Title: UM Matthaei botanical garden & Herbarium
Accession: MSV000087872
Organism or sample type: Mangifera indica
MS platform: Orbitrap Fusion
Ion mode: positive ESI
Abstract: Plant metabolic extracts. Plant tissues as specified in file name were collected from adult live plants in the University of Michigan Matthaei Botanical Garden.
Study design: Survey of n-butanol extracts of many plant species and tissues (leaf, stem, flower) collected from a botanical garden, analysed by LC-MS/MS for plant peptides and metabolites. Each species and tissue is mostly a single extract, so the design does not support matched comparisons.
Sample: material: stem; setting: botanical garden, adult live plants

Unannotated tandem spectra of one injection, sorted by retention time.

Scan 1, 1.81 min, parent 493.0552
349.0126 / 548 | 363.0293 / 416 | 373.0122 / 3967 | 391.0225 / 2802 |
399.0290 / 610 | 465.0603 / 9999

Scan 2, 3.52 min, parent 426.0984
273.0382 / 2929 | 274.0424 / 7099 | 275.0440 / 5956 | 276.0471 / 9999 |
304.0531 / 5385 | 305.0537 / 4135 | 306.0576 / 9721 | 328.0520 / 4685 |
330.0570 / 9086 | 342.0596 / 3454 | 354.0585 / 3115 | 360.0666 / 3664 |
372.0690 / 5551 | 390.0774 / 6069

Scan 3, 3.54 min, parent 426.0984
273.0390 / 2866 | 274.0427 / 6821 | 275.0444 / 5312 | 276.0474 / 7802 |
304.0523 / 3413 | 305.0553 / 3252 | 306.0575 / 9999 | 328.0516 / 3672 |
330.0574 / 9311 | 342.0567 / 3662 | 360.0673 / 3491 | 372.0685 / 4875 |
390.0782 / 4899 | 408.0897 / 2656

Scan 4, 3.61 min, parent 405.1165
261.0388 / 509 | 273.0387 / 9911 | 285.0387 / 865 | 299.0547 / 1003 |
313.0700 / 672 | 327.0493 / 9999 | 327.0843 / 679 | 339.0488 / 2098 |
339.0860 / 483 | 341.0648 / 479 | 351.0491 / 1990 | 357.0596 / 2954 |
369.0595 / 4104 | 387.0697 / 3823

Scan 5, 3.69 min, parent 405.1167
261.0390 / 481 | 273.0388 / 9931 | 285.0390 / 816 | 285.0754 / 525 |
299.0533 / 996 | 313.0698 / 646 | 327.0495 / 9999 | 327.0854 / 1025 |
339.0490 / 2154 | 339.0863 / 771 | 351.0490 / 2025 | 357.0597 / 2878 |
369.0592 / 4082 | 387.0694 / 4265

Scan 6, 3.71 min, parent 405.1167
273.0387 / 9755 | 273.0728 / 601 | 285.0390 / 862 | 285.0752 / 684 |
299.0547 / 917 | 313.0698 / 743 | 327.0494 / 9999 | 327.0857 / 1200 |
339.0489 / 1987 | 339.0863 / 915 | 351.0487 / 2051 | 357.0595 / 2695 |
369.0591 / 3884 | 387.0693 / 3781

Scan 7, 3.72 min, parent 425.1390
273.0388 / 3918 | 274.0421 / 2878 | 275.0442 / 7616 | 303.0491 / 2773 |
304.0525 / 2302 | 305.0546 / 8114 | 327.0492 / 2272 | 329.0548 / 7856 |
353.0552 / 2159 | 359.0651 / 3491 | 371.0652 / 4416 | 389.0757 / 5483 |
407.0859 / 2949 | 425.1411 / 9999

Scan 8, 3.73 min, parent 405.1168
273.0387 / 9999 | 273.0724 / 590 | 285.0389 / 768 | 285.0752 / 724 |
299.0546 / 1015 | 313.0700 / 637 | 327.0495 / 9794 | 327.0859 / 1372 |
339.0489 / 1936 | 339.0862 / 1074 | 351.0490 / 1775 | 357.0594 / 2876 |
369.0590 / 4138 | 387.0691 / 3872

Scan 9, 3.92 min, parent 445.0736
143.0309 / 681 | 247.1333 / 423 | 255.9870 / 418 | 265.1428 / 3044 |
325.0323 / 864 | 325.0692 / 1226 | 339.6656 / 434 | 355.0419 / 797 |
355.0787 / 2030 | 359.0296 / 448 | 409.0938 / 566 | 427.0548 / 4665 |
427.1084 / 1495 | 445.0712 / 9999

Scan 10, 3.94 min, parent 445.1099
66.9153 / 98 | 143.0312 / 457 | 153.9041 / 136 | 180.2079 / 114 |
265.1426 / 525 | 295.0547 / 156 | 325.0672 / 764 | 355.0787 / 2002 |
409.0892 / 823 | 414.4675 / 123 | 420.2040 / 133 | 427.0589 / 496 |
427.1061 / 1949 | 445.1141 / 9999

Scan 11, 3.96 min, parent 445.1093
143.0322 / 231 | 325.0350 / 209 | 325.0713 / 651 | 351.0717 / 186 |
355.0405 / 307 | 355.0783 / 1544 | 393.7499 / 204 | 409.0902 / 313 |
427.0521 / 330 | 427.1058 / 2068 | 445.1135 / 9999

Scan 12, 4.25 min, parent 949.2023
121.0284 / 9999 | 283.0803 / 2893 | 541.0777 / 1393 | 553.0815 / 953 |
571.0882 / 2142 | 577.0776 / 742 | 589.0812 / 710 | 595.0829 / 845 |
619.0865 / 812 | 637.0923 / 2351 | 655.1059 / 2390 | 673.1155 / 1695 |
679.1080 / 789 | 775.1385 / 969

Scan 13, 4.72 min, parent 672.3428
89.0601 / 1656 | 121.0287 / 730 | 133.0852 / 1454 | 153.0187 / 959 |
177.1123 / 430 | 197.0441 / 9999 | 223.0609 / 437 | 235.0597 / 423 |
241.0712 / 428 | 253.0704 / 1011

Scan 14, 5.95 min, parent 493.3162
62.9386 / 270 | 207.9365 / 444 | 291.1588 / 441 | 305.1742 / 944 |
319.1913 / 793 | 337.6998 / 1125 | 428.5140 / 415 | 463.1216 / 352 |
475.3086 / 1675 | 493.3154 / 9999

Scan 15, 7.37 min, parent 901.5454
163.9433 / 595 | 250.3034 / 579 | 563.2257 / 7382 | 591.2205 / 793 |
595.2568 / 611 | 598.4681 / 578 | 605.2388 / 915 | 622.2360 / 2622 |
623.2479 / 9999 | 693.6477 / 576 | 719.8978 / 576 | 876.5903 / 606

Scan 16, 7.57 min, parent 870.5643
459.2151 / 360 | 492.2519 / 226 | 519.2379 / 1241 | 520.2470 / 806 |
531.2365 / 1181 | 533.2532 / 768 | 548.2790 / 570 | 591.2601 / 1169 |
592.2669 / 2802 | 593.2680 / 644 | 594.2788 / 214 | 745.7183 / 283 |
838.5399 / 326 | 870.5629 / 9999

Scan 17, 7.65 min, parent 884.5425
517.2217 / 314 | 533.2169 / 1616 | 534.2235 / 883 | 545.2175 / 3176 |
547.2322 / 1555 | 548.2387 / 637 | 562.2580 / 572 | 574.2188 / 442 |
605.2384 / 3610 | 606.2455 / 2566 | 607.2512 / 1120 | 608.2562 / 768 |
852.5147 / 718 | 884.5417 / 9999

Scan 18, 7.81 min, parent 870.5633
459.2185 / 268 | 460.2251 / 197 | 492.2499 / 248 | 519.2369 / 1019 |
520.2453 / 605 | 531.2375 / 1006 | 533.2538 / 654 | 548.2758 / 498 |
591.2585 / 1065 | 592.2654 / 2522 | 593.2731 / 860 | 594.2750 / 363 |
838.5346 / 203 | 870.5621 / 9999

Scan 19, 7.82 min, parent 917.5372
517.2238 / 2120 | 535.2309 / 909 | 551.2269 / 1972 | 552.2335 / 3361 |
561.2142 / 1870 | 579.2190 / 3498 | 595.2548 / 1623 | 611.2462 / 851 |
620.2268 / 1002 | 621.2320 / 5253 | 638.2361 / 689 | 639.2422 / 9999 |
899.5302 / 1684 | 917.5435 / 1258

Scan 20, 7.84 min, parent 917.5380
517.2220 / 2317 | 535.2321 / 1066 | 551.2266 / 1993 | 552.2345 / 3542 |
561.2124 / 1902 | 579.2158 / 2990 | 595.2532 / 1942 | 611.2469 / 1245 |
620.2250 / 895 | 621.2309 / 6865 | 638.2382 / 822 | 639.2424 / 9999 |
745.6439 / 780 | 899.5372 / 2267

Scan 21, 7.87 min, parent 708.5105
439.2020 / 1477 | 495.2648 / 9999 | 551.3273 / 9569 | 607.3900 / 8734 |
663.4517 / 5576

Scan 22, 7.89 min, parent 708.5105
439.2020 / 1252 | 495.2653 / 9887 | 551.3280 / 9999 | 607.3906 / 8276 |
663.4518 / 5078

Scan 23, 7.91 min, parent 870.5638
459.2174 / 314 | 460.2248 / 246 | 492.2504 / 275 | 519.2379 / 976 |
520.2454 / 783 | 531.2381 / 1044 | 533.2528 / 683 | 548.2780 / 496 |
591.2587 / 1176 | 592.2657 / 2472 | 593.2741 / 634 | 594.2777 / 333 |
838.5372 / 262 | 870.5623 / 9999

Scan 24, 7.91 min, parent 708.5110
439.2006 / 1243 | 495.2648 / 9999 | 495.3376 / 485 | 551.3278 / 9154 |
607.3893 / 7919 | 663.4533 / 4118

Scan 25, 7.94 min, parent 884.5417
474.2033 / 327 | 533.2173 / 1672 | 534.2234 / 765 | 545.2173 / 3266 |
547.2330 / 1321 | 548.2360 / 576 | 562.2551 / 579 | 574.2218 / 334 |
605.2380 / 3366 | 606.2451 / 2624 | 607.2532 / 927 | 608.2575 / 544 |
852.5174 / 621 | 884.5415 / 9999

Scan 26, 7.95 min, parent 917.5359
517.2238 / 2042 | 535.2349 / 1084 | 551.2219 / 1816 | 552.2361 / 3955 |
561.2108 / 1654 | 579.2210 / 2412 | 589.2114 / 625 | 595.2496 / 1400 |
611.2520 / 854 | 620.2246 / 828 | 621.2307 / 5532 | 639.2421 / 9999 |
745.7691 / 641 | 899.5305 / 1687

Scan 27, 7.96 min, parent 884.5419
517.2213 / 302 | 533.2173 / 1777 | 534.2238 / 806 | 545.2171 / 3242 |
547.2331 / 1172 | 548.2357 / 457 | 562.2565 / 688 | 574.2195 / 432 |
605.2380 / 3525 | 606.2453 / 2724 | 607.2535 / 890 | 608.2562 / 591 |
852.5165 / 691 | 884.5414 / 9999

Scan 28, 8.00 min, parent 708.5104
439.2004 / 1451 | 495.2648 / 9999 | 551.3279 / 9735 | 607.3897 / 7397 |
663.4518 / 4563

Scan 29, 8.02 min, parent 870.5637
459.2178 / 317 | 460.2232 / 202 | 492.2506 / 260 | 519.2381 / 1097 |
520.2459 / 790 | 531.2386 / 967 | 533.2532 / 676 | 548.2774 / 539 |
591.2590 / 1145 | 592.2656 / 2412 | 593.2747 / 690 | 594.2792 / 260 |
838.5347 / 236 | 870.5621 / 9999

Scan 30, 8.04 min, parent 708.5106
439.2006 / 832 | 495.2651 / 8676 | 551.3275 / 9999 | 607.3911 / 9721 |
663.4518 / 6030
